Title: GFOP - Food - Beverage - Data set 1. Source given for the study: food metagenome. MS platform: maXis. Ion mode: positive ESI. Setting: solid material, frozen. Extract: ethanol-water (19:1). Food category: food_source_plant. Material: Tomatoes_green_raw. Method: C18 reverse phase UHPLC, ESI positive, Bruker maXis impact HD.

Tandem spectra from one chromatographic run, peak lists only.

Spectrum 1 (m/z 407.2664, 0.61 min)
'86.093' '62', '100.077' '316', '163.040' '647', '171.148' '396', '220.097' '1000'
'221.099' '98', '242.097' '102', '291.171' '374', '292.175' '127', '407.268' '165'

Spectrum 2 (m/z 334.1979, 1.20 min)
'86.097' '179', '102.052' '70', '105.033' '176', '130.086' '268', '149.059' '1000'
'150.060' '116', '155.081' '82', '173.093' '140', '175.109' '106', '197.130' '125'

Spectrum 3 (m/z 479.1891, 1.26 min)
'120.046' '66', '180.087' '68', '181.095' '133', '275.114' '252', '276.117' '49'
'282.100' '121', '300.109' '180', '317.135' '1000', '318.142' '195', '479.191' '212'

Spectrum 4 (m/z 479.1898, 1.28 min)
'120.044' '86', '138.063' '100', '181.096' '207', '275.115' '280', '282.098' '159'
'300.109' '184', '301.113' '72', '317.135' '1000', '318.139' '263', '479.189' '231'

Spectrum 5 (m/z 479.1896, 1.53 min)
'120.044' '64', '138.067' '57', '181.096' '124', '275.116' '317', '276.118' '67'
'282.098' '191', '300.112' '194', '317.137' '1000', '318.138' '182', '479.190' '179'

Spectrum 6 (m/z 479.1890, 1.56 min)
'120.044' '66', '138.066' '46', '181.094' '149', '275.115' '333', '276.118' '60'
'282.101' '168', '300.109' '207', '317.137' '1000', '318.139' '191', '479.189' '210'

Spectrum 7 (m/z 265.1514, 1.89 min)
'89.038' '33', '117.033' '157', '135.043' '58', '145.028' '816', '146.033' '71'
'147.084' '31', '149.060' '149', '163.040' '75', '177.055' '1000', '178.059' '113'

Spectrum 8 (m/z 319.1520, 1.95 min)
'171.099' '780', '188.071' '98', '231.077' '194', '233.142' '109', '259.123' '287'
'277.133' '1000', '278.134' '177', '284.113' '125', '302.126' '297', '319.154' '117'

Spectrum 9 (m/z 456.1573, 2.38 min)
'145.050' '380', '177.056' '410', '456.152' '1000'

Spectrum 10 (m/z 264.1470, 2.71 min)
'89.039' '51', '112.113' '139', '117.034' '150', '129.140' '74', '135.044' '292'
'145.028' '187', '163.039' '1000', '164.044' '101', '177.056' '63', '220.098' '144'

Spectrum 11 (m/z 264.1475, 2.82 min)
'89.038' '77', '112.112' '85', '117.033' '113', '120.081' '44', '129.140' '50'
'135.043' '246', '145.029' '117', '163.039' '1000', '164.042' '45', '220.098' '117'

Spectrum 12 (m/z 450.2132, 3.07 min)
'151.039' '169', '173.132' '41', '177.056' '56', '195.065' '1000', '196.070' '117'
'287.055' '171', '317.084' '106', '344.095' '50', '391.140' '46'

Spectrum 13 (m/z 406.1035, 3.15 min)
'147.043' '115', '175.039' '326', '176.044' '57', '191.110' '42', '207.065' '1000'
'207.137' '86', '208.069' '152', '225.078' '143', '230.138' '89', '323.195' '105'

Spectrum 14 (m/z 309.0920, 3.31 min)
'105.071' '44', '119.049' '54', '147.042' '122', '171.051' '39', '175.038' '219'
'176.043' '52', '207.065' '304', '208.070' '43', '251.092' '1000', '252.095' '184'

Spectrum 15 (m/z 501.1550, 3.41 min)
'133.043' '777', '147.042' '72', '161.093' '93', '175.040' '278', '201.124' '102'
'207.066' '1000', '208.071' '149', '221.081' '55', '295.097' '53', '501.156' '143'

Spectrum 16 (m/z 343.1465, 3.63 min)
'165.055' '136', '167.071' '1000', '177.055' '118', '180.079' '722', '181.083' '146'
'209.083' '242', '251.092' '438', '252.099' '787', '311.173' '756', '312.174' '127'

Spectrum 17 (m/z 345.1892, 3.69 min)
'86.096' '137', '167.070' '131', '180.075' '62', '185.167' '145', '209.089' '60'
'229.155' '47', '252.096' '50', '311.179' '46', '345.189' '1000'

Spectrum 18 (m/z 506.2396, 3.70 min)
'120.080' '54', '129.102' '50', '137.060' '71', '177.055' '68', '201.089' '39'
'207.067' '46', '251.092' '1000', '252.095' '163', '343.136' '255', '344.142' '51'

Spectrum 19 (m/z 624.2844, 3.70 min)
'393.972' '20', '477.990' '31', '540.007' '103', '558.017' '31', '606.274' '26'
'622.029' '1000', '624.282' '20'

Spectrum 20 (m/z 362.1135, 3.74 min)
'137.059' '1000', '138.065' '76', '189.008' '67', '201.009' '148', '219.018' '275'
'237.030' '414', '255.041' '67', '279.039' '401', '281.072' '107', '299.081' '69'

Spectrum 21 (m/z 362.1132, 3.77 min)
'98.975' '103', '137.060' '1000', '138.065' '148', '219.017' '291', '237.029' '437'
'255.037' '93', '261.027' '98', '279.043' '260', '281.070' '90', '299.082' '110'

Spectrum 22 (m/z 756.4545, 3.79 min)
'756.455' '1000', '756.821' '5'

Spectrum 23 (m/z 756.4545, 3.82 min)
'754.438' '14', '756.454' '1000'

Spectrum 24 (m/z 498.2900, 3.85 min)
'400.323' '466', '401.326' '152', '402.328' '21', '418.333' '978', '419.336' '309'
'420.339' '44', '498.290' '1000'

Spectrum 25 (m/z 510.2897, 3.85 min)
'412.323' '411', '413.325' '129', '414.332' '26', '430.333' '930', '431.337' '292'
'432.341' '50', '510.290' '1000'

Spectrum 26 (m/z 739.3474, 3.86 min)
'132.012' '59', '169.086' '67', '251.071' '89', '574.286' '110', '592.296' '161'
'605.291' '63', '610.303' '116', '721.339' '277', '722.343' '101', '739.349' '1000'

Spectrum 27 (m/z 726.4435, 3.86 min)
'724.428' '1000', '726.436' '130'

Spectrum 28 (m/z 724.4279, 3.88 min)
'724.428' '1000'

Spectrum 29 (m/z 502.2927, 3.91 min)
'137.060' '239', '236.129' '1000', '237.132' '141', '250.144' '81', '400.323' '78'
'401.326' '212', '419.337' '167', '499.294' '155', '500.289' '105', '502.292' '663'

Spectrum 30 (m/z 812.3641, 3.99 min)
'162.023' '302', '179.049' '277', '281.154' '245', '647.303' '392', '665.310' '697'
'666.315' '272', '776.343' '516', '794.354' '927', '795.356' '428', '812.364' '1000'

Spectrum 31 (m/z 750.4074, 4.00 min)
'281.156' '111', '355.165' '127', '454.229' '106', '572.272' '77', '585.329' '168'
'590.280' '83', '719.325' '376', '737.332' '414', '748.388' '205', '750.409' '1000'

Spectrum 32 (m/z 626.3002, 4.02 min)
'137.058' '66', '189.091' '84', '219.102' '1000', '220.107' '182', '281.155' '59'
'292.129' '58', '541.011' '109', '622.030' '67', '623.033' '893', '624.036' '251'

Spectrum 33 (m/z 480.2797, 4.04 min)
'382.312' '1000', '383.315' '317', '384.317' '43', '400.323' '649', '401.326' '190'
'402.330' '28', '480.279' '557'

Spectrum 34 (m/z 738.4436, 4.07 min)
'145.051' '14', '171.080' '12', '251.070' '15', '281.157' '13', '299.164' '14'
'592.299' '17', '610.306' '16', '721.338' '34', '722.333' '19', '738.444' '1000'

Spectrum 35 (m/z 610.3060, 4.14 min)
'171.081' '117', '171.099' '92', '203.104' '109', '219.103' '1000', '220.105' '119'
'265.159' '92', '289.218' '111', '574.280' '94', '592.294' '115', '610.308' '103'

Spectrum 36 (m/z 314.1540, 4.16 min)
'105.035' '141', '114.088' '155', '136.922' '539', '148.111' '102', '149.060' '523'
'154.933' '865', '162.128' '120', '172.942' '1000', '190.954' '945', '208.965' '338'

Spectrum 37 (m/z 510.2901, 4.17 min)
'412.323' '482', '413.326' '152', '414.337' '160', '415.340' '37', '430.333' '1000'
'431.337' '315', '432.348' '307', '433.352' '66', '510.290' '913'

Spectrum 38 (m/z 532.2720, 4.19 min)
'147.045' '30', '175.039' '207', '176.043' '33', '207.066' '1000', '208.068' '100'
'263.093' '29', '351.107' '39', '412.318' '31', '529.301' '36', '532.273' '294'

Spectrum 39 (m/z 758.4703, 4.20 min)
'98.096' '66', '381.316' '25', '399.328' '162', '400.331' '50', '401.332' '11'
'416.353' '14', '417.341' '15', '740.464' '32', '741.462' '11', '758.470' '1000'

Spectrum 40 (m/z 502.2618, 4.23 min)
'137.060' '18', '187.075' '9', '291.104' '6', '323.129' '8', '382.313' '135'
'383.316' '33', '384.319' '7', '420.284' '10', '502.261' '1000'

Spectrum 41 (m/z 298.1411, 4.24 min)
'136.923' '652', '154.933' '650', '161.135' '173', '172.943' '1000', '190.952' '764'
'208.967' '186', '253.191' '116'

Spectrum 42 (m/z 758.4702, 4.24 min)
'169.124' '58', '215.179' '57', '381.317' '155', '382.319' '55', '397.312' '102'
'399.328' '1000', '400.331' '295', '414.338' '159', '417.340' '141', '758.467' '424'

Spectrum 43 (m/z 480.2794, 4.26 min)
'382.313' '500', '383.314' '159', '384.328' '537', '385.331' '118', '400.323' '1000'
'401.324' '307', '402.338' '355', '403.344' '62', '477.232' '97', '480.280' '667'

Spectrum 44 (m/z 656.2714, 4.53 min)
'147.044' '114', '179.069' '110', '195.066' '1000', '196.069' '97', '207.066' '461'
'208.070' '59', '403.142' '99', '597.198' '123', '598.201' '54', '656.271' '180'

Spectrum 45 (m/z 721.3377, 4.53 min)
'541.212' '391', '556.273' '164', '559.220' '206', '574.285' '197', '595.241' '221'
'675.200' '1000', '676.203' '331', '693.212' '158', '703.325' '228', '721.338' '803'

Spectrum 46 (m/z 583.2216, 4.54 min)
'165.093' '113', '193.087' '131', '207.103' '122', '211.098' '1000', '212.101' '152'
'225.114' '70', '449.239' '57', '485.250' '71', '503.265' '293', '583.221' '656'

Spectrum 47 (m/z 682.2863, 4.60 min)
'147.044' '98', '179.071' '116', '207.066' '294', '208.069' '42', '221.081' '1000'
'222.085' '128', '403.140' '39', '623.213' '129', '624.217' '47', '682.286' '132'

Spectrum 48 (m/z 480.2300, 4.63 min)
'161.134' '148', '219.018' '177', '237.028' '358', '255.211' '416', '261.028' '199'
'279.039' '1000', '308.166' '268', '309.172' '138', '317.168' '259', '398.196' '133'

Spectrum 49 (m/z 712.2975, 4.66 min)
'147.044' '51', '175.039' '26', '179.071' '78', '207.066' '220', '208.070' '26'
'251.092' '1000', '252.095' '153', '403.140' '40', '653.223' '44', '712.298' '163'

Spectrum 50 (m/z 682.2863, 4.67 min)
'147.046' '54', '177.055' '32', '179.070' '113', '207.066' '190', '208.069' '33'
'221.082' '1000', '222.085' '126', '414.340' '55', '623.212' '117', '682.288' '337'

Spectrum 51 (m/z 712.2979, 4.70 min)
'147.042' '104', '179.074' '70', '207.065' '181', '251.092' '1000', '252.097' '125'
'353.184' '54', '653.216' '79', '709.340' '48', '709.424' '75', '712.301' '198'

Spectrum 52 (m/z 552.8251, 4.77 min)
'86.096' '234', '136.076' '861', '184.075' '185', '193.098' '1000', '215.141' '150'
'221.093' '258', '271.177' '190', '288.204' '168', '401.288' '166', '514.370' '178'

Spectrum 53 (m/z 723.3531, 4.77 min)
'122.027' '129', '217.083' '504', '249.057' '116', '251.067' '169', '419.263' '67'
'437.268' '98', '705.340' '156', '706.336' '72', '721.335' '219', '723.348' '1000'

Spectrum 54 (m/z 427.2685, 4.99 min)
'425.251' '276', '427.267' '1000'

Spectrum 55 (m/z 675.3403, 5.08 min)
'115.078' '55', '161.132' '132', '271.209' '112', '289.219' '57', '369.175' '1000'
'370.173' '222', '371.170' '85', '513.290' '575', '514.298' '155', '515.291' '69'

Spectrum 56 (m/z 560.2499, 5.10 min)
'263.060' '104', '279.036' '78', '406.192' '177', '406.699' '66', '479.220' '234'
'479.725' '96', '487.221' '209', '487.724' '155', '525.113' '69', '560.250' '1000'

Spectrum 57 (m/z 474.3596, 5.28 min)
'114.091' '467', '145.104' '80', '161.134' '576', '162.135' '112', '186.152' '67'
'253.193' '242', '271.206' '244', '289.218' '1000', '290.218' '304', '474.354' '71'

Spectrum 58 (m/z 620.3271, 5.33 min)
'171.102' '242', '393.972' '213', '413.979' '101', '415.972' '130', '455.990' '178'
'475.994' '170', '477.990' '312', '540.007' '1000', '541.009' '129', '558.019' '352'

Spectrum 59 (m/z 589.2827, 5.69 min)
'155.142' '17', '167.032' '30', '167.070' '16', '255.085' '126', '256.090' '17'
'273.095' '123', '274.100' '13', '357.190' '89', '358.193' '11', '589.284' '1000'

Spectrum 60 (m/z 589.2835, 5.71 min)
'167.033' '51', '234.104' '28', '255.085' '192', '271.209' '34', '273.094' '163'
'339.171' '27', '357.189' '122', '358.193' '31', '589.284' '1000'

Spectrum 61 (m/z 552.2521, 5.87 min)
'263.061' '94', '279.042' '91', '321.054' '62', '398.198' '143', '471.226' '237'
'471.730' '122', '479.220' '139', '479.724' '73', '480.227' '93', '552.253' '1000'

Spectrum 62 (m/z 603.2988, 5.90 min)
'167.032' '33', '181.086' '32', '249.121' '13', '269.098' '137', '270.108' '15'
'287.111' '129', '288.111' '14', '339.177' '16', '357.188' '94', '603.299' '1000'

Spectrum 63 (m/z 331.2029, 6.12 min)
'105.032' '115', '135.043' '196', '149.060' '346', '171.039' '47', '173.060' '109'
'201.055' '1000', '202.056' '85', '277.217' '46', '286.146' '510', '287.148' '86'

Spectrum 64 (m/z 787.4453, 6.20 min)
'145.050' '645', '163.060' '588', '271.207' '346', '289.217' '506', '355.264' '187'
'373.275' '283', '413.307' '1000', '414.308' '292', '431.315' '520', '432.322' '226'

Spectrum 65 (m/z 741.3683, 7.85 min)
'155.144' '49', '184.080' '62', '325.123' '92', '343.138' '199', '439.230' '106'
'599.502' '229', '600.505' '234', '601.510' '76', '603.542' '43', '741.368' '1000'

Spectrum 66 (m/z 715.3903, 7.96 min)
'181.085' '26', '182.089' '23', '269.100' '92', '287.111' '60', '377.269' '23'
'469.279' '172', '470.281' '55', '471.283' '25', '515.220' '24', '715.387' '1000'

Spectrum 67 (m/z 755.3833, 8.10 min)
'184.073' '48', '197.083' '20', '339.141' '114', '340.144' '20', '357.154' '149'
'358.154' '22', '439.232' '108', '575.508' '31', '583.237' '22', '755.381' '1000'

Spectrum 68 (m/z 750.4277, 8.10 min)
'97.027' '928', '109.029' '523', '127.038' '931', '155.144' '482', '181.087' '977'
'184.072' '413', '197.083' '1000', '317.160' '485', '339.141' '584', '357.155' '356'

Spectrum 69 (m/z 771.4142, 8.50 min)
'127.039' '10', '167.034' '12', '353.158' '122', '354.163' '26', '371.168' '98'
'372.172' '20', '441.246' '69', '442.250' '14', '599.268' '11', '771.414' '1000'

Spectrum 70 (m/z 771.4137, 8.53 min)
'97.028' '13', '155.144' '13', '167.033' '14', '353.158' '125', '354.161' '23'
'371.168' '111', '372.172' '19', '441.247' '60', '442.250' '16', '771.414' '1000'

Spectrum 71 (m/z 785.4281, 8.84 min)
'184.074' '305', '325.127' '40', '343.136' '33', '353.159' '57', '371.170' '36'
'455.258' '32', '599.504' '139', '600.511' '44', '645.585' '42', '785.430' '1000'

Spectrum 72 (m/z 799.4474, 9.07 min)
'184.073' '131', '339.142' '26', '353.158' '84', '354.159' '28', '357.153' '37'
'371.170' '86', '372.169' '17', '469.276' '62', '599.267' '18', '799.445' '1000'

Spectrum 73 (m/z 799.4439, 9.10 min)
'167.032' '16', '184.073' '145', '185.079' '16', '209.115' '18', '353.160' '163'
'354.161' '20', '371.169' '106', '372.171' '26', '469.279' '72', '799.446' '1000'

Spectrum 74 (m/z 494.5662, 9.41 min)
'492.553' '53', '494.566' '1000'

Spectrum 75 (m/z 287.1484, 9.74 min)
'115.053' '134', '135.044' '518', '136.050' '81', '143.049' '265', '151.099' '94'
'171.044' '200', '173.062' '97', '201.056' '1000', '202.059' '202', '287.145' '91'

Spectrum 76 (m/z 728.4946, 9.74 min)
'117.090' '66', '175.133' '63', '184.074' '198', '186.125' '72', '337.101' '103'
'599.499' '153', '600.509' '48', '603.538' '72', '728.497' '1000'

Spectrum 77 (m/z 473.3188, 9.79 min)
'249.068' '197', '250.072' '36', '305.131' '515', '306.134' '88', '361.195' '1000'
'362.197' '221', '363.199' '34', '417.258' '234', '418.263' '58', '473.324' '41'

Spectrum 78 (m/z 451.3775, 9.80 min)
'228.271' '424', '451.374' '1000'

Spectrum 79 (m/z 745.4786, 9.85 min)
'148.997' '1000', '184.074' '598', '597.486' '365', '598.490' '166', '601.519' '145'
'603.534' '852', '604.537' '346', '619.471' '941', '620.473' '381', '745.480' '963'

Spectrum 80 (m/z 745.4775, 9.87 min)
'148.998' '932', '184.074' '578', '597.488' '316', '598.490' '177', '599.497' '113'
'603.535' '618', '604.539' '271', '619.469' '773', '620.472' '387', '745.476' '1000'

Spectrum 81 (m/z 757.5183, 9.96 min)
'184.073' '707', '239.236' '60', '263.235' '49', '313.276' '48', '337.272' '59'
'350.269' '73', '575.505' '1000', '576.506' '331', '577.510' '50', '757.516' '303'

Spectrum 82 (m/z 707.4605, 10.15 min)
'148.997' '1000', '559.475' '280', '560.476' '214', '581.456' '689', '582.460' '297'
'585.486' '595', '586.490' '189', '704.608' '282', '705.625' '302', '707.469' '664'

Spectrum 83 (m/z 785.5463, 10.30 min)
'95.085' '23', '123.117' '27', '183.042' '54', '184.074' '199', '263.237' '75'
'337.274' '74', '338.278' '21', '599.505' '1000', '600.507' '407', '601.512' '90'

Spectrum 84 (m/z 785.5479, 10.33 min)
'123.117' '23', '183.043' '52', '184.074' '140', '263.237' '83', '337.275' '67'
'599.504' '1000', '600.508' '411', '601.510' '84'

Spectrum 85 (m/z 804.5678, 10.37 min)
'117.090' '158', '148.997' '107', '175.134' '111', '183.043' '103', '184.074' '199'
'233.175' '112', '447.295' '139', '563.372' '111', '599.504' '1000', '600.510' '306'

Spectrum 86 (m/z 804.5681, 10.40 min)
'117.092' '89', '148.998' '179', '175.134' '96', '184.075' '105', '263.241' '79'
'337.273' '104', '599.504' '1000', '600.508' '353', '621.415' '84', '679.567' '79'

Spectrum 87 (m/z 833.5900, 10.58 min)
'109.075' '83', '117.091' '100', '175.133' '72', '447.297' '96', '563.375' '78'
'575.505' '1000', '576.505' '341', '599.502' '142', '621.416' '75', '769.484' '71'

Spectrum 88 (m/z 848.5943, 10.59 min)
'124.087' '1000', '125.084' '150', '337.271' '113', '467.253' '171', '599.504' '905'
'600.509' '425', '844.579' '173', '845.081' '383', '845.582' '242', '846.086' '95'

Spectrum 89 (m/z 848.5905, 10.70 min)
'123.093' '63', '124.086' '1000', '125.087' '166', '183.042' '62', '337.277' '79'
'467.255' '160', '551.187' '58', '599.504' '946', '600.508' '393', '601.510' '107'

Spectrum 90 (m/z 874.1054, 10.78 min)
'186.127' '92', '447.296' '62', '505.335' '74', '563.382' '78', '599.504' '76'
'621.420' '82', '679.460' '111', '870.417' '77', '871.405' '77', '874.102' '1000'

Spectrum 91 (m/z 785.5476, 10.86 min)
'109.101' '20', '123.117' '22', '183.042' '42', '184.072' '27', '263.238' '76'
'337.274' '71', '339.163' '24', '599.503' '1000', '600.507' '417', '601.510' '104'

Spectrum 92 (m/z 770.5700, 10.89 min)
'183.042' '96', '184.074' '97', '263.236' '54', '325.211' '142', '337.273' '206'
'467.255' '136', '489.235' '148', '599.505' '1000', '600.508' '418', '601.514' '92'

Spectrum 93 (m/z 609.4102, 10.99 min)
'389.251' '98', '447.282' '63', '496.325' '59', '505.337' '86', '609.413' '1000'

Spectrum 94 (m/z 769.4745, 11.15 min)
'170.980' '41', '325.214' '105', '326.220' '21', '337.273' '49', '467.254' '90'
'489.236' '125', '490.241' '28', '599.505' '234', '600.506' '83', '769.476' '1000'

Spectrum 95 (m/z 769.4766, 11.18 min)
'170.979' '32', '325.211' '107', '326.216' '25', '337.272' '31', '467.254' '70'
'489.234' '93', '490.237' '27', '599.505' '182', '600.509' '81', '769.476' '1000'

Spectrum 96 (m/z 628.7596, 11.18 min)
'380.246' '29', '409.271' '41', '438.287' '37', '447.293' '73', '505.341' '41'
'506.333' '32', '563.385' '54', '628.757' '1000'

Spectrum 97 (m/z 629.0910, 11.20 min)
'313.199' '40', '380.247' '50', '389.256' '74', '438.289' '36', '447.294' '48'
'448.304' '27', '467.800' '27', '505.339' '37', '563.376' '36', '629.092' '1000'

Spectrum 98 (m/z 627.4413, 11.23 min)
'389.255' '494', '409.261' '809', '438.292' '427', '447.294' '940', '563.375' '386'
'621.413' '311', '624.032' '1000', '624.378' '502', '625.041' '419', '625.401' '348'

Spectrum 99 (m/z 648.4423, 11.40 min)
'389.255' '38', '409.274' '36', '429.288' '53', '505.332' '33', '563.370' '35'
'621.421' '52', '648.440' '1000'

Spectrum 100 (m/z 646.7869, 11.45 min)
'371.236' '621', '389.261' '631', '438.292' '595', '447.291' '895', '467.316' '547'
'481.318' '547', '496.336' '621', '505.341' '790', '563.384' '1000', '632.754' '752'
